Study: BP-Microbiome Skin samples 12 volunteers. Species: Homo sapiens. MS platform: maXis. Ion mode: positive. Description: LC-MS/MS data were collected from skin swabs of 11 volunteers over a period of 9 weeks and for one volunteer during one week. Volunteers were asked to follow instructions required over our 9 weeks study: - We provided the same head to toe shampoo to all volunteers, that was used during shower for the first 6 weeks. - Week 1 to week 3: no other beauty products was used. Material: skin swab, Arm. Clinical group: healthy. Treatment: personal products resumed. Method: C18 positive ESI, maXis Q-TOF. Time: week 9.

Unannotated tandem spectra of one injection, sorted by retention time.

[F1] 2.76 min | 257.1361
# peak_mz	rel. int.
257.1357	999
188.0759	414
239.1732	368
161.0993	358
241.1109	353
139.0738	323
251.0456	308
209.1129	298
144.1049	262
201.2569	242
239.1505	237
226.7554	227
201.0032	222
220.0996	207
229.1174	207
193.1229	202
197.1103	202
209.1532	177
221.1183	136
227.0699	71

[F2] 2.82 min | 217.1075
# peak_mz	rel. int.
217.1101	999
155.0699	557
173.0814	435
174.0863	351
110.1083	309
111.0433	275
119.0828	267
141.0666	255
186.0693	252
150.1010	240
129.0651	206
199.1034	206
131.0852	195
181.0839	187
196.0484	164
181.1240	156
203.0885	141
157.1324	99
189.0840	84
201.1035	76

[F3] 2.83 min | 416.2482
# peak_mz	rel. int.
400.2131	999
159.0745	895
399.2235	817
271.0976	712
167.0678	599
327.0989	591
190.0659	565
408.7112	565
402.6892	504
172.1289	478
133.0935	469
331.2140	469
153.0919	460
197.0991	452
239.0687	452
320.0937	443
163.0937	434
371.2206	426
247.1426	417
90.0552	408
357.1958	408
221.1360	382
347.1867	382
414.2760	382
161.0639	374
372.2281	374
112.0758	365
254.1703	356

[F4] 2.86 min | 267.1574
# peak_mz	rel. int.
267.1565	999
99.0470	152
193.1174	143
137.8504	135
249.1531	126
191.1775	122
121.0672	115
139.0785	111
163.1064	111
212.7826	109
184.0709	107
189.0901	105
249.1113	105
265.1927	105
248.0999	102
220.8996	96
209.1142	92
167.1064	85
201.0596	77
224.0902	77
245.0221	68
250.1205	66

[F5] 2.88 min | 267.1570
# peak_mz	rel. int.
267.1546	999
249.1162	355
115.1098	350
151.0377	331
174.9652	271
133.0614	266
174.9047	266
189.0900	266
81.0718	243
141.0973	224
261.9944	219
250.1017	215
231.1622	210
239.0104	210
137.0930	201
265.0957	187
171.1237	182
207.1027	163
139.1091	131
151.1843	107
206.1511	107
122.8741	103
169.0419	103
245.9722	98
209.8899	89
259.1225	56
186.7751	28

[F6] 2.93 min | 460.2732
# peak_mz	rel. int.
460.2702	999
181.0474	943
401.2120	601
415.2513	552
457.9173	538
443.2549	503
214.1387	447
185.1646	440
274.1598	440
177.1040	398
207.0939	391
424.2194	384
259.0582	370
260.9719	370
417.1535	370
441.2435	370
100.0764	363
209.1559	363
224.1287	363
285.1495	363
239.0285	356
239.0716	356
177.0564	349
403.2157	349
405.1980	349
416.2590	342
139.0573	335
133.0854	328

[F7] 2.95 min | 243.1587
# peak_mz	rel. int.
212.1189	999
111.0468	970
123.0781	956
207.1326	928
129.0876	885
235.1047	871
113.0945	799
101.0592	771
183.1468	771
184.1678	771
125.0924	757
95.0830	728
188.8973	699
224.0870	699
119.9585	685
123.0415	642
145.1017	642
191.1067	599
227.1326	557
131.0828	185
181.0972	185
169.1839	86

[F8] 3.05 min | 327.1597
# peak_mz	rel. int.
133.0859	999
151.0767	783
89.0607	649
309.2016	619
102.0649	574
133.0659	567
327.1552	567
275.1318	537
167.0986	507
265.1765	500
199.1249	492
155.1006	485
127.1122	477
164.0827	455
266.1745	455
177.1042	447
267.1873	447
286.2787	447
296.1398	440
297.1396	440
295.1369	432
301.1382	432
98.9461	425
125.0564	425
117.0975	418
221.1373	418
181.0545	403
291.1628	395

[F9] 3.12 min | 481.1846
# peak_mz	rel. int.
137.0605	999
265.0895	529
285.1181	394
138.0636	365
433.1573	296
167.0735	270
199.2483	237
349.1526	214
427.2508	214
412.2029	204
464.6677	200
421.1687	197
245.0718	194
319.1873	194
332.1263	191
430.1731	191
151.0352	187
169.0883	184
263.0765	181
422.1638	181
446.1670	181
139.0574	174
266.0869	174
396.8662	174
404.9021	174
159.0745	171
463.2632	171
213.0145	168

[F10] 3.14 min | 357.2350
# peak_mz	rel. int.
133.0853	999
340.2122	947
89.0596	854
340.7073	755
155.1001	652
163.0751	572
243.1511	483
132.9948	370
177.1182	356
302.1291	342
80.0529	338
171.0170	338
183.0769	328
205.1305	328
341.7263	324
210.1162	319
227.1837	310
135.0777	305
272.0017	300
349.2293	300
342.2115	295
102.0690	291
216.1391	286
124.0868	281
187.0821	281
199.1557	277
152.0998	272
318.1921	267

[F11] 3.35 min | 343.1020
# peak_mz	rel. int.
105.0325	999
163.0745	626
137.0596	528
181.0485	471
99.0865	430
151.0792	424
103.0797	399
334.2018	362
189.1078	342
239.1547	342
293.1984	331
164.0827	321
190.1289	321
207.1172	321
121.0650	310
133.0646	305
133.0866	305
267.1711	305
189.1605	290
123.0460	285
277.1866	285
327.1725	274
165.9827	269
281.1657	269
109.0304	264
251.1275	264
148.9924	259
273.0945	259

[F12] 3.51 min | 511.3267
# peak_mz	rel. int.
89.0591	999
494.3078	594
221.1390	563
177.1120	531
503.3262	474
507.6021	474
300.1903	411
119.0914	405
309.0723	398
317.7118	398
303.1389	379
507.4946	373
511.3317	373
175.0966	367
502.8075	367
373.1266	360
146.0948	354
480.2354	348
137.0603	341
292.2325	341
509.1573	341
243.1555	335
311.0956	335
375.1107	335
133.0820	329
360.8192	329
423.1149	329
335.1983	322

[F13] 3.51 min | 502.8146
# peak_mz	rel. int.
89.0581	999
180.0928	721
338.9941	703
197.1047	694
121.0388	675
107.0674	601
500.6081	583
265.1150	574
126.0566	555
183.0366	537
431.2913	537
139.0738	527
339.1039	527
221.1390	518
451.2760	518
133.0817	509
297.1396	509
488.4954	509
377.1926	490
118.0800	481
311.1167	472
113.0607	462
299.1442	462
483.3858	453
470.2595	444
209.0611	435
269.0884	435
236.1637	426

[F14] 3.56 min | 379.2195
# peak_mz	rel. int.
379.2222	999
217.1458	370
324.9670	360
134.1022	350
156.1100	330
202.1096	325
334.1839	320
363.3046	320
161.0615	315
269.1407	315
149.0968	300
151.0402	285
319.1450	275
283.1293	270
111.0114	265
193.1009	265
197.0802	265
175.1677	260
189.0943	260
193.0456	255
279.1296	245
203.1169	240
232.1001	240
327.1243	240
259.1801	235
299.1925	235
151.0695	225
345.2376	225

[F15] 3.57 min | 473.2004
# peak_mz	rel. int.
473.1995	999
179.0779	103
242.1151	91
303.8489	79
185.0512	72
438.1301	71
369.2202	66
234.0423	64
342.9733	64
93.0739	63
419.2556	63
131.0670	62
201.0849	62
368.2240	62
281.7895	61
411.2108	61
415.2234	61
279.1162	59
163.0594	58
261.1070	58
333.7405	58
206.0883	56
207.8815	56
397.2744	56
271.0354	55
278.0909	55
86.0946	53
411.0939	53

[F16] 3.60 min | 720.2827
# peak_mz	rel. int.
181.0503	999
325.0959	810
343.1084	648
199.0600	554
127.0428	513
343.1387	506
344.1065	493
456.2219	466
282.1566	459
201.0511	452
177.0935	439
699.9110	439
163.0911	432
164.0777	432
529.2499	432
707.9119	412
269.0167	405
318.1973	405
630.8926	405
328.1965	398
427.1728	391
571.1144	391
240.1087	385
379.6792	385
482.1672	385
109.0284	378
224.0812	378
342.0866	378

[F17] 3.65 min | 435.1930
# peak_mz	rel. int.
167.0705	999
319.2053	955
185.1053	652
176.1346	608
179.1072	608
283.0724	608
155.0685	597
133.0637	586
352.1941	586
179.0646	576
335.2130	576
257.0467	565
201.0511	554
291.1767	554
305.1533	554
397.1556	554
374.2719	543
390.2216	543
419.2557	543
321.2436	532
397.2150	521
217.0491	510
140.0673	500
343.1464	500
387.1294	500
217.1545	489
433.2140	489
334.9365	478

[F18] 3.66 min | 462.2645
# peak_mz	rel. int.
225.1091	999
426.2592	838
164.0802	752
442.2592	730
153.0948	719
273.2261	698
161.0918	677
143.0759	666
218.0782	655
368.1974	644
391.2432	580
181.0492	569
282.1367	569
373.1422	569
227.1328	559
405.2184	559
141.0690	548
262.1843	526
426.2967	526
109.0990	516
248.1375	516
203.0687	505
179.1072	483
189.1298	483
404.2266	483
130.0925	473
403.1602	473
460.2007	462

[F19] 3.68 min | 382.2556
# peak_mz	rel. int.
215.1275	999
345.2449	941
291.2140	636
137.0627	537
347.2079	512
219.1540	503
317.2052	471
314.1571	462
364.2498	454
179.1577	438
124.0470	421
365.2432	421
99.0450	413
149.1405	413
319.1839	413
327.1745	413
158.1232	388
380.1985	388
203.1027	380
341.2232	363
170.0821	355
259.1609	355
338.2041	355
123.1166	347
237.1271	347
238.0524	347
365.1596	347
107.0859	339

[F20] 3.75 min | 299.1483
# peak_mz	rel. int.
299.1471	999
99.0411	576
156.1100	550
268.0721	508
107.0497	500
130.0812	474
181.1268	474
227.1628	474
157.1250	466
197.0713	466
137.0581	457
211.0816	457
264.9663	449
123.0527	415
181.0412	406
237.1427	406
153.0895	398
83.0835	381
253.0751	381
165.0698	372
193.0705	372
147.0648	364
266.1682	356
259.0681	339
283.0992	271
283.2631	178
183.1416	135
267.7239	51

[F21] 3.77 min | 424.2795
# peak_mz	rel. int.
424.2824	999
391.2384	204
378.2770	187
255.1192	173
207.0998	157
111.0407	154
200.0968	154
353.8787	154
379.2809	154
422.2659	154
117.0932	151
168.0715	151
237.1057	149
286.1881	143
388.1549	143
333.1272	138
231.0594	132
353.0453	132
225.1121	129
153.0846	127
145.1019	124
320.1507	121
281.1325	118
377.2623	118
404.1707	118
223.1271	116
298.1653	116
303.1875	116

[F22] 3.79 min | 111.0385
# peak_mz	rel. int.
88.0199	999
87.0045	718

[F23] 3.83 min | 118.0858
# peak_mz	rel. int.
118.0846	999
90.9554	113
104.0366	105
104.0913	72
82.0106	70

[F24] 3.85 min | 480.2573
# peak_mz	rel. int.
465.2393	999
206.1169	986
272.1198	869
259.1481	843
391.2078	817
279.1229	791
412.1183	791
480.2600	753
175.1071	740
147.1154	727
207.0597	727
140.0673	714
284.1718	714
217.1511	701
225.1031	701
177.1121	675
300.1009	675
283.1674	662
301.1142	662
266.1389	649
401.1510	649
195.0643	636
422.2609	636
435.3301	636
221.1390	623
220.0790	610
379.2804	610
419.1579	610

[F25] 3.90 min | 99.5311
# peak_mz	rel. int.
88.0218	999
97.0275	631
79.0176	622
80.9912	438

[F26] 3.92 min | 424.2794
# peak_mz	rel. int.
424.2811	999
378.2756	282
110.0713	217
380.2916	172
156.0773	169
379.2783	166
153.0938	159
131.0466	149
207.1027	141
213.1162	141
229.0754	136
387.2251	136
292.2564	134
347.2610	131
115.0842	129
231.1251	129
333.1272	129
376.1819	129
133.0821	126
146.0757	124
369.1822	124
174.9941	121
387.1929	119
253.9581	116
311.2185	116
336.2183	116
410.2722	116
195.1227	114

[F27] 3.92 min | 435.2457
# peak_mz	rel. int.
435.2460	999
241.1449	655
433.2358	596
181.0492	542
197.0769	483
421.2240	476
399.1959	457
265.1081	437
140.0767	430
209.1187	430
235.0867	417
203.1056	404
235.1324	397
206.8310	390
211.0579	390
394.3084	377
399.2287	377
193.1230	370
210.0886	370
233.0641	370
418.2632	370
207.0655	364
279.0798	357
351.2211	357
137.0581	351
415.2196	351
89.0562	344
189.1025	344

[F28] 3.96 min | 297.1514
# peak_mz	rel. int.
250.1489	999
237.2221	844
99.0767	725
279.1499	701
107.0510	690
279.1828	678
237.0996	666
182.0806	642
207.1028	642
238.0955	642
295.1898	642
95.0851	618
183.1390	618
245.1592	594
121.1023	583
212.0757	547
234.0972	547
247.1084	547
112.1158	523
268.1860	523
109.0990	511
251.1340	511
211.0724	500
216.0867	464
133.1371	440
261.1875	428
133.1647	380
270.1592	368

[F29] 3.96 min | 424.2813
# peak_mz	rel. int.
424.2773	999
387.2010	534
135.0847	479
245.1413	404
388.2163	395
141.0950	386
193.0540	362
159.1173	321
213.1076	311
405.2426	283
165.0902	270
272.0872	270
110.0692	265
405.2700	265
111.0774	260
246.1500	260
322.2493	256
177.0884	246
226.1154	242
125.0988	237
123.0417	228
156.0754	228
177.1651	223
371.2056	223
171.0978	218
208.1196	218
286.1747	214
289.1789	214

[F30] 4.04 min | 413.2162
# peak_mz	rel. int.
413.2152	999
191.1061	428
377.2598	428
143.1111	415
361.2425	415
165.1234	408
276.8658	401
379.2109	401
97.0412	394
343.2128	394
390.8659	394
304.1506	367
224.1289	360
379.2767	360
359.2277	353
193.1561	347
109.0658	326
201.1583	326
223.1479	326
263.2025	313
225.1091	306
374.0452	306
135.0824	299
341.2049	299
345.0936	299
373.2190	299
207.1456	292
251.1371	292

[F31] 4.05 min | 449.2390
# peak_mz	rel. int.
121.0389	999
449.2361	798
85.0648	631
447.2341	622
262.1360	605
161.0943	596
190.1153	596
411.2029	587
184.0736	570
111.0805	535
176.1399	500
279.1130	500
211.1243	491
429.1804	491
193.1230	482
259.0938	482
208.1425	473
396.2490	473
418.3730	464
358.7042	456
415.2273	456
181.0519	447
263.1605	447
353.2022	447
376.1743	447
393.2280	447
258.1730	438
150.1327	430

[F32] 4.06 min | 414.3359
# peak_mz	rel. int.
414.3332	999
132.9560	292
368.1251	261
219.1100	249
198.1221	237
124.0559	229
149.1406	229
209.0786	225
95.0812	221
264.0740	217
191.0677	213
363.2497	213
135.0755	209
151.0378	209
269.1930	209
299.2029	209
187.1421	205
193.1230	205
275.1189	205
147.1276	201
251.1592	201
292.1852	201
130.0880	197
143.1045	197
288.2028	197
342.2744	182
166.0956	178
353.2457	178

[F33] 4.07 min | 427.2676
# peak_mz	rel. int.
427.2640	999
425.2864	249
226.0915	196
159.1123	180
273.0849	175
139.0763	172
425.2279	164
393.2198	159
268.1665	156
388.0963	154
409.1899	154
411.2272	151
118.0849	148
173.0980	146
335.1659	140
206.1541	138
127.0720	135
259.1610	135
333.2071	135
357.2411	135
155.0413	132
253.0688	132
210.0858	130
233.1826	130
410.2172	130
414.8714	130
155.1230	127
288.9186	127

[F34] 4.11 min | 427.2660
# peak_mz	rel. int.
427.2632	999
143.1117	483
175.1377	457
333.1273	438
401.1233	424
424.7238	418
331.1998	411
172.0482	405
160.1043	379
203.1822	379
309.1250	379
328.1247	366
425.3713	366
133.0890	346
127.1168	340
375.2766	340
425.2002	340
193.1065	333
235.1690	333
325.2431	333
413.3665	333
101.0573	327
291.1870	327
307.1116	327
377.2409	327
363.0092	313
99.0431	307
227.0730	307

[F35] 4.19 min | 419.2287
# peak_mz	rel. int.
401.2151	999
231.1263	984
245.1377	839
383.2036	694
213.1144	595
227.1299	511
246.1468	503
359.1922	503
247.1709	480
277.1934	480
157.0874	473
385.2361	473
184.0709	442
371.1098	442
262.1264	435
105.0692	420
124.9654	404
167.0885	404
386.2617	404
134.0930	389
215.1438	389
288.9152	389
405.3506	389
111.0784	381
193.0429	374
384.2171	374
173.2209	366
173.0875	359

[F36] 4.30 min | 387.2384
# peak_mz	rel. int.
387.2360	999
301.0972	365
335.2059	330
369.0296	325
121.1045	309
177.0910	309
309.1670	309
251.1592	304
329.2072	304
125.0921	299
127.0765	299
149.0532	294
131.0694	284
172.1552	284
307.1953	284
85.0630	279
126.0991	274
151.0402	274
199.0999	274
351.1766	274
97.1040	269
107.0860	269
227.1809	269
175.1231	264
371.1980	259
385.2371	259
256.9704	254
162.0951	249

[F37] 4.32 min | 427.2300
# peak_mz	rel. int.
427.2252	999
105.0701	476
217.1437	335
245.0472	335
205.1250	325
346.8796	325
376.9845	311
409.2542	302
229.0724	297
231.0957	292
353.1948	278
162.0697	259
281.8430	259
113.0587	254
161.0641	254
135.0478	250
330.2490	250
245.1654	245
101.0573	240
265.0699	240
411.1143	240
142.0932	236
140.0627	231
159.1173	231
208.1454	231
355.2338	231
135.0801	226
350.2421	226

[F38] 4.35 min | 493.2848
# peak_mz	rel. int.
491.2833	999
459.2505	642
490.2460	496
223.1005	489
199.1251	481
475.3691	467
490.3121	460
283.1628	452
201.1133	445
389.7193	445
468.7738	445
461.2900	423
125.0988	416
143.1117	416
457.2333	416
85.0612	401
133.0798	401
434.9779	401
315.1553	394
137.0558	387
319.1202	379
475.2380	379
235.1416	372
449.1548	372
460.2603	372
490.6907	365
135.1194	357
150.1060	357

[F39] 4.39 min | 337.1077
# peak_mz	rel. int.
337.1068	999
159.0848	387
295.1559	370
249.1126	337
235.1570	326
217.1020	275
318.2048	247
290.2043	241
321.1976	241
114.0905	236
267.0285	219
312.9818	208
174.1249	196
203.0973	174
189.0999	168
127.0743	163
313.0732	152
161.2080	123
318.1694	118
329.7112	84
283.1797	51
95.9653	34
148.0913	34
154.1689	34

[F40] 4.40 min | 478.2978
# peak_mz	rel. int.
217.1430	999
443.2777	953
110.1064	712
378.8203	703
203.1115	666
217.1137	657
442.2137	638
443.3473	592
261.1009	574
133.1051	537
443.1943	518
271.1929	509
365.2475	509
461.3705	500
307.1920	490
459.2848	490
223.0739	481
421.3101	462
133.0616	453
362.2182	453
283.1597	444
459.1915	435
467.1443	435
478.2911	435
147.1132	416
179.0808	416
245.1376	416
248.2380	416

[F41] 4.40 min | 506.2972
# peak_mz	rel. int.
245.1402	999
504.3005	791
239.1243	756
380.1602	669
323.1387	634
293.1716	608
329.2097	582
209.1506	556
159.0798	539
242.1804	539
503.2825	539
471.2979	530
499.2887	530
323.1887	504
469.2101	504
220.1088	495
89.0376	487
228.1378	487
418.1091	487
471.0925	487
163.1066	478
215.1440	478
190.1758	469
503.2231	469
209.1189	460
265.1510	460
266.1068	460
273.2264	460

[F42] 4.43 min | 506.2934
# peak_mz	rel. int.
161.1373	999
301.1641	906
246.1345	786
471.2677	777
251.1323	666
329.1374	647
171.1004	638
498.4893	592
263.1703	546
289.0775	546
207.1057	537
191.1117	518
218.1430	518
445.1907	518
247.1491	500
274.8322	490
99.0787	481
109.0990	472
277.0413	462
433.0315	462
492.2464	462
207.9763	453
369.0640	453
397.2628	453
179.0807	435
227.1330	435
349.1976	435
249.0905	426

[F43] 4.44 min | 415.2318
# peak_mz	rel. int.
261.0687	999
397.2674	940
279.1497	928
380.2504	761
239.1396	737
313.1997	737
227.1334	725
334.1949	725
355.1252	714
335.2205	702
247.0835	678
308.2030	666
399.2464	654
155.1057	642
187.0987	642
199.0802	642
189.1110	630
377.2702	618
205.1592	607
215.1760	607
107.0860	595
160.1295	583
397.1043	583
113.0968	571
378.2361	571
398.2619	571
400.1406	571
97.1000	559

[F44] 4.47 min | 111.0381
# peak_mz	rel. int.
99.0154	999
79.0176	985
88.0237	970
87.0028	913

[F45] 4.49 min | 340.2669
# peak_mz	rel. int.
89.0601	999
323.2444	973
85.0630	921
305.1795	908
167.0655	817
161.0944	804
134.0839	778
214.0897	765
103.0637	713
293.1409	700
227.2169	674
292.0697	648
300.9213	648
229.1568	623
203.1526	610
324.2402	596
133.0913	584
307.2720	584
307.1744	571
325.1966	558
157.0877	545
230.1479	506
340.2658	506
99.0431	480
237.0599	480
264.2066	467
177.1149	454
297.1023	441

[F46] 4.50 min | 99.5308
# peak_mz	rel. int.
88.0200	999
97.0295	955
95.1142	88

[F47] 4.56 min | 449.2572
# peak_mz	rel. int.
307.1570	999
415.2352	902
115.8747	719
139.0482	719
449.2563	614
269.1735	570
245.1406	543
177.1175	535
281.1527	535
173.0693	517
246.1376	517
429.2383	508
398.2739	500
118.0893	491
375.1689	473
97.1020	456
147.1107	456
351.2288	447
447.3241	447
171.1421	438
185.1298	438
204.0786	421
447.2400	421
227.1270	412
326.2047	412
391.2200	412
287.1880	403
403.0168	403

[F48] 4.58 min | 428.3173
# peak_mz	rel. int.
411.2880	999
123.0462	712
351.1916	712
219.0659	620
133.0799	601
271.0489	601
389.1859	601
164.1160	592
208.0939	573
239.1028	555
417.7758	555
214.9195	546
395.2211	546
409.1580	546
229.0425	527
105.0693	518
349.2757	518
143.1117	509
409.4113	509
410.2833	509
413.2213	509
190.0688	500
237.0906	500
254.2055	490
307.1640	490
169.0912	481
163.0739	472
233.1099	472

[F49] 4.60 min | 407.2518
# peak_mz	rel. int.
407.2520	999
139.0503	478
222.0891	161
95.0463	145
207.1400	143
135.1125	134
121.0389	130
157.0877	130
227.1329	130
238.1814	130
245.1499	130
150.0646	128
164.1185	123
140.0509	121
161.0969	117
389.2488	112
345.0900	110
371.2487	108
369.1060	101
218.1459	95
229.1928	95
332.9604	95
405.2469	95
391.1917	92
302.9315	90
327.2143	90
133.0936	86
373.2387	86

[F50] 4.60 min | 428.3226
# peak_mz	rel. int.
211.1360	999
101.0582	917
117.0911	821
158.1084	821
315.1623	821
212.1481	808
418.3650	808
411.2888	794
97.1000	766
121.1001	766
152.0411	752
239.0597	739
265.1832	739
183.1026	725
237.1486	725
412.2599	711
259.2058	684
411.2320	684
243.0875	670
395.2802	657
249.1501	643
375.2188	643
295.2001	629
357.0909	629
227.1240	616
255.0555	616
375.2496	616
412.3083	616

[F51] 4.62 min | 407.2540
# peak_mz	rel. int.
407.2548	999
139.0497	242
125.1018	78
139.0739	72
105.0672	67
141.1280	65
361.1329	64
236.1761	62
149.1284	61
157.1050	61
251.1906	61
384.2171	61
388.2920	60
393.2197	60
101.0593	59
170.9808	59
293.1883	59
405.2268	59
328.2794	57
109.1031	56
345.1194	56
289.2227	55
391.1371	55
145.0971	53
133.1050	52
371.0638	51
173.1294	50
382.4618	50
